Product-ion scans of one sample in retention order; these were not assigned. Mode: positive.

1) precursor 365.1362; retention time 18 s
80.948 26
96.922 7
135.003 34
137.848 6
191.041 100
191.076 16
192.042 8
203.034 22
203.053 25
219.944 8
245.045 24
306.978 15
313.672 8
313.703 10

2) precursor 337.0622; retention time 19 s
132.003 18
138.053 7
146.019 7
160.035 4
175.046 9
178.009 5
203.077 14
204.024 28
217.056 7
221.088 6
233.051 6
247.067 7
279.057 15
337.062 100

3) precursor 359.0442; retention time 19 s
62.982 9
132.003 9
134.019 4
138.053 5
146.019 4
199.991 19
204.024 14
255.033 8
257.049 10
269.049 58
287.059 17
301.039 13
315.054 5
359.044 100

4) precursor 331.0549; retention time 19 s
56.965 12
125.107 4
164.023 2
181.065 5
199.075 8
207.045 2
225.055 24
243.066 15
251.034 4
261.078 2
269.045 12
287.055 29
305.066 5
331.054 100

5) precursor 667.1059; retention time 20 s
63.037 4
195.231 5
315.080 68
331.054 20
375.016 100

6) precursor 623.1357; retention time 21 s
56.965 5
100.134 4
104.910 4
181.064 5
199.075 5
225.055 21
243.065 15
251.034 5
269.045 10
287.055 45
305.067 5
331.045 100

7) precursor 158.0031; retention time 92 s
78.997 24
97.008 51
106.992 100
125.003 96
129.979 3
130.008 4
158.003 2

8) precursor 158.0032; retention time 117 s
78.997 19
97.008 39
106.992 100
125.003 91
130.008 3
158.003 2

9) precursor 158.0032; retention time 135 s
78.997 23
97.008 48
106.992 100
125.003 97
130.008 5
158.003 3

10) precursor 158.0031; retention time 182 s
60.987 3
78.997 21
97.008 48
106.992 98
125.003 100
130.008 2
158.003 3

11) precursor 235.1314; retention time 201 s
75.937 6
179.070 28
235.131 100

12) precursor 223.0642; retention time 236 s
54.930 14
56.890 14
71.049 14
82.086 13
84.960 15
84.981 13
109.101 26
123.081 23
137.096 16
162.983 18
165.128 28
207.035 15
209.012 28
223.064 100

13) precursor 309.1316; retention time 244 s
55.905 6
62.068 6
123.081 6
232.921 7
309.131 100

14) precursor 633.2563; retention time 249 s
148.077 7
255.113 13
297.020 7
299.108 13
299.139 100
313.828 20
428.467 9

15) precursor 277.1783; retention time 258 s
95.086 6
277.178 100

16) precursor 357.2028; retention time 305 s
56.995 6
59.906 5
90.977 8
111.988 7
168.912 6
209.079 8
296.294 11
313.920 17
357.202 100

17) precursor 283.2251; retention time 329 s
54.011 4
55.055 6
56.926 5
57.070 9
69.070 6
81.070 5
83.086 9
89.060 6
95.086 12
97.064 5
107.086 6
133.843 5
179.136 5
283.225 100

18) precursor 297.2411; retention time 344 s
57.948 4
71.086 5
80.948 8
81.070 7
83.086 6
91.933 6
93.071 5
94.031 5
95.086 10
109.101 6
279.233 9
297.240 100

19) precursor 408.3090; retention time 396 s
81.019 100
89.060 9
94.026 37
122.057 7
136.074 12
150.089 12
164.105 13
178.120 12
192.136 10
206.152 12
221.176 19
248.163 7
250.178 82
266.173 24

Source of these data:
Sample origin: Homo sapiens
Acquired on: Q Exactive
Material: plasma
Clinical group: osteoarthritis
Title: 05122022 Osteoarthritis plasma
